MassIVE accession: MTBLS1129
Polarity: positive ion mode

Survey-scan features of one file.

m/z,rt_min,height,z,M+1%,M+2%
888.789,2.67,5.1e3,3,133,-
167.549,2.67,4.9e3,-,-,-
676.831,2.67,4.4e3,-,-,-
666.847,2.68,2.3e4,2,96,-
687.321,2.68,1.1e4,2,72,-
699.355,2.68,8.8e3,2,42,-
699.103,2.68,5.8e3,2,107,-
474.251,2.68,3.4e3,-,-,-
377.145,2.69,8.0e3,-,-,-
373.184,2.69,7.5e3,-,-,-
537.611,2.69,4.8e3,3,78,-
409.218,2.69,4.7e3,-,-,-
605.308,2.69,4.4e3,2,70,-
336.192,2.69,4.3e3,-,-,-
399.126,2.69,3.9e3,-,-,-
417.453,2.69,1.4e4,2,47,-
272.186,2.69,1.2e4,-,-,-
417.701,2.69,1.2e4,-,-,-
215.125,2.69,9.6e3,-,-,-
556.264,2.69,9.3e3,3,96,-
237.002,2.69,4.9e3,-,-,-
672.346,2.69,4.6e3,2,76,-
409.722,2.69,4.3e3,-,-,-
618.363,2.70,7.4e3,1,29,-
328.155,2.70,6.7e3,-,-,-
814.911,2.70,6.6e3,2,107,-
335.616,2.70,4.9e3,-,-,-
220.063,2.70,1.9e4,-,-,-
777.636,2.70,1.9e4,2,125,-
541.285,2.70,1.5e4,2,62,-
147.091,2.70,1.4e4,-,-,-
174.057,2.70,7.1e3,-,-,-
330.202,2.70,5.6e3,-,-,-
328.657,2.70,5.3e3,-,-,-
787.371,2.70,4.9e3,2,68,-
948.208,2.70,4.5e3,-,-,-
90.528,2.70,3.8e3,-,-,-
407.185,2.70,3.5e3,-,-,-
787.121,2.70,3.3e3,2,125,-
630.097,2.70,3.3e3,-,-,-
437.868,2.71,9.5e3,3,64,-
759.169,2.71,9.3e3,-,-,-
759.374,2.71,6.1e3,-,-,-
392.680,2.71,5.1e3,-,-,-
504.585,2.71,4.0e3,3,74,-
758.572,2.71,3.6e3,-,-,-
766.555,2.71,3.6e3,-,-,-
328.900,2.71,3.6e3,-,-,-
758.966,2.71,8.7e3,-,-,-
749.372,2.72,7.0e3,2,51,-
573.303,2.72,9.4e3,2,55,-
231.907,2.72,6.3e3,-,-,-
273.955,2.72,6.0e3,-,-,-
257.975,2.72,5.4e3,-,-,-
465.921,2.72,4.6e3,-,-,-
749.122,2.72,4.4e3,2,132,-
511.761,2.72,3.4e3,-,-,-
516.304,2.72,3.3e3,-,-,-
698.371,2.72,3.3e3,-,-,-
218.151,2.73,6.6e3,-,-,-
491.931,2.73,6.2e3,3,76,-
622.798,2.73,4.4e3,2,66,-
334.139,2.73,3.2e3,-,-,-
338.148,2.74,8.3e3,-,-,-
948.711,2.74,6.7e3,-,-,-
394.877,2.74,6.3e3,3,56,-
948.456,2.74,6.2e3,2,85,-
530.307,2.74,3.8e3,2,63,-
400.587,2.74,5.5e3,-,-,-
447.565,2.74,5.4e3,-,-,-
218.974,2.74,4.5e3,-,-,-
478.235,2.74,4.3e3,-,-,-
413.884,2.74,3.6e3,3,71,-
588.270,2.75,6.9e3,2,56,-
371.133,2.75,5.3e3,2,42,-
607.241,2.75,5.0e3,2,58,-
539.031,2.75,3.9e3,-,-,-
538.536,2.75,3.8e3,-,-,-
535.750,2.75,3.5e3,-,-,-
415.253,2.75,1.6e4,1,20,-
300.199,2.75,1.0e4,2,36,-
405.162,2.75,6.6e3,3,56,-
538.783,2.75,5.2e3,-,-,-
453.208,2.75,4.3e3,-,-,-
548.289,2.75,4.1e3,2,49,-
366.200,2.75,3.5e3,3,56,-
378.165,2.75,3.4e3,-,-,-
263.138,2.76,2.2e4,-,-,-
599.388,2.76,2.2e4,1,30,-
343.539,2.76,2.0e4,3,58,-
360.236,2.76,8.3e3,-,-,-
514.803,2.76,7.8e3,1,19,-
582.316,2.76,4.2e3,3,105,-
456.232,2.76,3.4e3,-,-,-
343.130,2.77,8.8e3,-,-,-
525.866,2.77,5.1e3,-,-,-
688.768,2.77,4.4e3,2,66,-
456.486,2.77,3.5e3,-,-,-
650.631,2.77,3.4e3,-,-,-
397.227,2.78,1.8e4,2,38,-
536.790,2.78,4.4e3,-,-,-
492.651,2.78,3.4e3,-,-,-
106.086,2.78,9.3e3,-,-,-
442.926,2.78,5.4e3,-,-,-
544.628,2.78,4.3e3,3,92,-
146.059,2.79,7.2e3,-,-,-
701.383,2.79,4.1e3,-,-,-
487.267,2.79,4.0e3,-,-,-
245.135,2.80,5.5e3,-,-,-
89.507,2.80,3.5e3,-,-,-
501.288,2.80,1.2e4,2,48,-
609.296,2.80,1.1e4,1,45,-
272.933,2.80,7.8e3,-,-,-
305.152,2.80,7.2e3,2,43,-
446.258,2.80,5.1e3,-,-,-
126.991,2.80,5.0e3,-,-,-
445.923,2.80,3.3e3,-,-,-
314.068,2.81,9.0e3,1,16,-
443.264,2.81,6.6e3,-,-,-
462.256,2.81,5.3e3,-,-,-
328.649,2.81,4.9e3,-,-,-
472.770,2.81,3.7e3,2,65,-
578.302,2.82,1.4e4,3,98,-
429.483,2.82,3.8e3,2,55,-
578.308,2.82,1.3e4,3,103,-
521.784,2.82,7.4e3,2,66,-
434.237,2.82,6.9e3,-,-,-
118.122,2.82,5.9e3,-,-,-
429.735,2.82,3.6e3,-,-,-
695.367,2.82,3.5e3,-,-,-
218.974,2.83,4.4e3,-,-,-
459.277,2.84,7.9e3,-,-,-
498.944,2.84,6.3e3,-,-,-
497.233,2.84,4.0e3,-,-,-
308.482,2.84,9.3e3,-,-,-
538.251,2.84,3.9e3,-,-,-
431.998,2.85,2.0e4,1,19,-
597.992,2.85,1.1e4,-,-,-
299.491,2.85,6.5e3,2,37,-
459.993,2.85,4.3e3,1,29,-
388.006,2.85,4.2e3,-,-,-
335.462,2.85,3.9e3,-,-,-
316.487,2.85,3.7e3,-,-,-
597.986,2.85,9.6e3,-,-,-
299.494,2.85,6.7e3,2,36,-
230.212,2.86,6.6e3,-,-,-
730.406,2.86,5.5e3,-,-,-
730.083,2.86,4.7e3,-,-,-
566.272,2.86,4.2e3,-,-,-
500.190,2.87,6.5e3,-,-,-
565.607,2.87,6.4e3,-,-,-
333.797,2.87,4.9e3,3,57,-
961.425,2.87,4.7e3,1,48,-
335.318,2.87,4.1e3,-,-,-
454.240,2.87,3.8e3,3,83,-
469.751,2.87,1.0e4,-,-,-
469.501,2.87,9.6e3,2,61,-
785.389,2.87,8.9e3,2,83,-
536.585,2.87,8.0e3,3,78,-
625.664,2.87,5.0e3,3,102,-
147.035,2.87,4.8e3,-,-,-
531.792,2.87,4.7e3,-,-,-
501.606,2.87,3.8e3,3,75,-
360.186,2.88,1.6e4,-,-,-
393.955,2.88,1.4e4,-,-,-
402.691,2.88,1.1e4,2,36,-
539.775,2.88,9.7e3,2,62,-
474.910,2.88,9.1e3,3,75,-
402.940,2.88,9.1e3,-,-,-
536.578,2.88,7.7e3,3,81,-
886.522,2.88,3.8e3,1,50,-
360.855,2.88,3.7e3,1,35,-
402.686,2.89,9.9e3,2,39,-
360.526,2.89,8.4e3,-,-,-
524.930,2.89,5.5e3,-,-,-
516.313,2.89,3.6e3,-,-,-
236.999,2.90,5.4e3,-,-,-
542.941,2.90,3.5e3,3,108,-
407.461,2.91,6.1e3,-,-,-
407.709,2.91,5.3e3,-,-,-
445.006,2.91,4.3e3,-,-,-
525.286,2.91,2.5e4,1,21,-
168.024,2.92,4.1e3,-,-,-
572.813,2.92,9.9e3,2,62,-
591.786,2.92,4.4e3,2,64,-
255.010,2.92,3.7e3,-,-,-
471.259,2.93,1.3e4,-,-,-
471.008,2.93,1.2e4,2,55,-
394.858,2.93,5.9e3,-,-,-
627.674,2.93,4.6e3,-,-,-
304.212,2.93,4.4e3,-,-,-
583.803,2.93,3.9e3,2,63,-
564.315,2.93,1.1e4,2,66,-
532.618,2.93,7.0e3,3,80,-
611.356,2.94,7.0e3,-,-,-
541.292,2.94,3.7e3,-,-,-
236.070,2.94,3.8e3,-,-,-
599.849,2.95,1.9e4,2,70,-
514.804,2.95,1.4e4,2,50,-
610.847,2.95,1.4e4,2,67,-
441.269,2.95,6.2e3,2,51,-
400.905,2.95,6.1e3,-,-,-
621.834,2.95,5.4e3,-,-,-
412.886,2.95,5.1e3,-,-,-
218.974,2.95,4.7e3,-,-,-
618.826,2.95,3.5e3,2,102,-
671.813,2.95,7.4e3,2,80,-
460.859,2.95,5.1e3,3,67,-
345.900,2.95,4.4e3,-,-,-
177.951,2.96,6.3e3,-,-,-
571.332,2.96,5.8e3,-,-,-
564.357,2.97,2.6e4,1,23,-
569.313,2.97,1.5e4,1,27,-
236.073,2.97,3.4e3,-,-,-
547.331,2.98,3.5e3,-,-,-
611.970,2.98,5.7e3,3,112,-
276.126,2.98,4.9e3,-,-,-
459.229,2.99,1.3e4,2,58,-
459.479,2.99,1.3e4,-,-,-
272.933,2.99,8.2e3,-,-,-
441.292,2.99,5.2e3,-,-,-
183.184,3.00,5.5e3,-,-,-
664.665,3.00,4.2e3,3,131,-
255.942,3.00,1.3e4,-,-,-
123.040,3.00,1.3e4,-,-,-
265.223,3.00,1.3e4,-,-,-
436.753,3.00,5.9e3,2,74,-
219.150,3.00,3.5e3,-,-,-
198.940,3.02,2.1e4,-,-,-
318.878,3.02,1.4e4,-,-,-
188.917,3.02,1.3e4,-,-,-
231.908,3.02,1.0e4,-,-,-
273.955,3.02,8.6e3,-,-,-
259.990,3.02,8.1e3,-,-,-
77.038,3.02,6.3e3,-,-,-
100.111,3.02,5.7e3,-,-,-
255.945,3.02,1.4e4,-,-,-
556.327,3.02,5.1e3,2,68,-
176.555,3.02,4.9e3,-,-,-
236.070,3.02,3.8e3,-,-,-
528.698,3.02,3.2e3,-,-,-
783.852,3.03,8.0e3,2,86,-
177.952,3.03,7.0e3,-,-,-
535.558,3.03,4.6e3,-,-,-
553.949,3.03,4.5e3,3,105,-
608.385,3.04,1.5e4,1,25,-
613.338,3.04,8.3e3,1,35,-
547.772,3.04,4.9e3,-,-,-
274.134,3.04,3.5e3,-,-,-
930.580,3.05,4.9e3,-,-,-
282.903,3.05,3.3e3,-,-,-
527.810,3.05,5.8e3,2,69,-
930.153,3.05,5.7e3,-,-,-
643.324,3.05,5.5e3,3,91,-
930.442,3.05,4.9e3,-,-,-
218.974,3.05,4.6e3,-,-,-
930.005,3.05,4.4e3,-,-,-
256.954,3.05,3.4e3,-,-,-
273.955,3.06,5.4e3,-,-,-
930.297,3.06,5.1e3,-,-,-
930.722,3.06,3.4e3,-,-,-
539.791,3.06,7.2e3,-,-,-
540.048,3.06,7.1e3,-,-,-
697.361,3.06,3.2e3,-,-,-
615.329,3.07,6.1e3,1,48,-
327.144,3.07,5.9e3,2,32,-
481.234,3.08,1.6e4,3,80,-
558.272,3.08,4.7e3,3,95,-
721.346,3.08,4.6e3,-,-,-
588.868,3.08,4.3e3,2,61,-
817.935,3.08,3.7e3,2,82,-
556.989,3.09,8.4e3,3,89,-
652.410,3.09,9.6e3,1,36,-
218.977,3.09,4.2e3,-,-,-
237.002,3.10,5.0e3,-,-,-
657.363,3.10,4.8e3,-,-,-
442.763,3.10,4.1e3,-,-,-
326.063,3.10,3.6e3,-,-,-
566.274,3.10,3.2e3,-,-,-
176.554,3.10,5.0e3,-,-,-
257.979,3.11,5.2e3,-,-,-
423.574,3.11,4.6e3,-,-,-
243.206,3.11,1.6e4,-,-,-
726.349,3.12,3.3e3,-,-,-
470.761,3.12,2.3e4,2,57,-
675.629,3.12,3.6e3,3,100,-
326.822,3.12,3.3e3,-,-,-
936.132,3.13,8.0e3,-,-,-
935.988,3.13,8.5e3,-,-,-
936.274,3.13,7.3e3,-,-,-
936.421,3.13,6.7e3,-,-,-
935.843,3.13,6.7e3,-,-,-
912.499,3.13,5.5e3,1,44,-
936.561,3.13,3.8e3,-,-,-
962.709,3.13,3.4e3,-,-,-
504.268,3.14,6.3e3,3,82,-
696.430,3.14,6.2e3,-,-,-
962.577,3.14,4.0e3,-,-,-
935.706,3.14,3.5e3,1,68,-
237.002,3.14,4.9e3,-,-,-
475.728,3.14,4.8e3,2,63,-
962.854,3.14,4.1e3,-,-,-
962.562,3.14,3.9e3,-,-,-
701.386,3.14,3.8e3,-,-,-
301.074,3.14,3.6e3,-,-,-
962.993,3.14,3.3e3,-,-,-
273.166,3.15,1.4e4,1,14,-
716.375,3.15,4.3e3,-,-,-
464.022,3.15,4.2e3,2,59,-
573.303,3.15,4.0e3,-,-,-
229.142,3.15,1.4e4,1,15,-
217.107,3.15,7.9e3,-,-,-
713.681,3.15,5.2e3,3,124,-
464.272,3.15,4.4e3,-,-,-
573.508,3.15,3.3e3,-,-,-
239.966,3.16,7.7e3,1,20,-
173.081,3.16,4.3e3,-,-,-
521.019,3.16,3.7e3,-,-,-
520.774,3.16,3.4e3,2,94,-
255.942,3.16,1.3e4,-,-,-
273.955,3.17,5.1e3,-,-,-
610.519,3.17,5.0e3,-,-,-
147.035,3.17,4.4e3,-,-,-
610.719,3.17,4.4e3,-,-,-
272.933,3.17,8.3e3,-,-,-
762.888,3.17,4.1e3,-,-,-
236.999,3.18,5.0e3,-,-,-
610.314,3.18,3.3e3,-,-,-
758.573,3.18,3.2e3,-,-,-
612.880,3.19,1.8e4,2,68,-
613.893,3.19,4.0e3,-,-,-
740.458,3.19,4.5e3,-,-,-
229.139,3.20,1.3e4,-,-,-
574.315,3.20,5.7e3,-,-,-
485.779,3.20,4.9e3,2,56,-
765.406,3.20,4.3e3,-,-,-
574.063,3.20,4.9e3,2,91,-
257.979,3.20,4.6e3,-,-,-
188.070,3.20,4.4e3,-,-,-
73.532,3.20,4.0e3,-,-,-
199.187,3.21,5.0e3,-,-,-
56.966,3.21,3.4e3,-,-,-
430.241,3.21,1.7e4,1,21,-
503.789,3.21,1.0e4,-,-,-
503.538,3.21,9.3e3,2,61,-
671.042,3.21,5.0e3,-,-,-
282.907,3.21,3.5e3,-,-,-
619.344,3.23,4.1e3,-,-,-
431.708,3.24,5.7e3,2,47,-
689.901,3.24,5.0e3,2,77,-
645.600,3.25,6.1e3,2,42,-
236.999,3.25,5.2e3,-,-,-
645.342,3.25,4.7e3,2,100,-
218.974,3.25,4.6e3,-,-,-
645.593,3.25,5.4e3,2,48,-
440.530,3.25,3.4e3,3,85,-
427.883,3.26,2.1e4,3,64,-
633.339,3.26,1.9e4,2,59,-
563.805,3.26,5.6e3,2,65,-
652.312,3.26,4.6e3,2,70,-
644.329,3.26,3.5e3,2,54,-
660.293,3.26,3.5e3,-,-,-
641.320,3.26,1.6e4,2,63,-
422.556,3.26,4.1e3,-,-,-
623.844,3.26,3.3e3,-,-,-
259.199,3.27,2.0e4,1,13,-
177.951,3.27,5.4e3,-,-,-
666.345,3.27,6.1e3,2,83,-
567.293,3.28,5.0e3,2,73,-
553.782,3.28,1.1e4,2,37,-
553.530,3.28,9.9e3,2,80,-
126.990,3.28,5.3e3,-,-,-
737.703,3.28,4.7e3,3,114,-
90.526,3.28,4.5e3,-,-,-
149.044,3.28,3.9e3,-,-,-
203.063,3.29,1.2e4,-,-,-
177.953,3.30,5.7e3,-,-,-
299.108,3.30,2.4e4,1,13,-
273.951,3.30,4.9e3,-,-,-
315.077,3.30,4.0e3,-,-,-
736.878,3.30,3.9e3,-,-,-
406.653,3.31,1.5e4,2,38,-
774.344,3.31,5.4e3,-,-,-
425.627,3.31,4.6e3,-,-,-
736.380,3.31,5.9e3,2,81,-
766.856,3.32,2.2e4,-,-,-
996.609,3.32,8.3e3,-,-,-
664.813,3.32,7.1e3,-,-,-
996.811,3.32,4.8e3,-,-,-
273.955,3.32,4.4e3,-,-,-
185.114,3.33,2.0e4,-,-,-
830.508,3.33,1.9e4,-,-,-
285.131,3.33,1.6e4,-,-,-
767.009,3.33,1.1e4,-,-,-
996.510,3.33,9.2e3,-,-,-
849.857,3.33,7.8e3,-,-,-
849.965,3.33,6.6e3,-,-,-
944.287,3.33,5.7e3,-,-,-
247.086,3.33,4.6e3,-,-,-
857.266,3.33,3.6e3,-,-,-
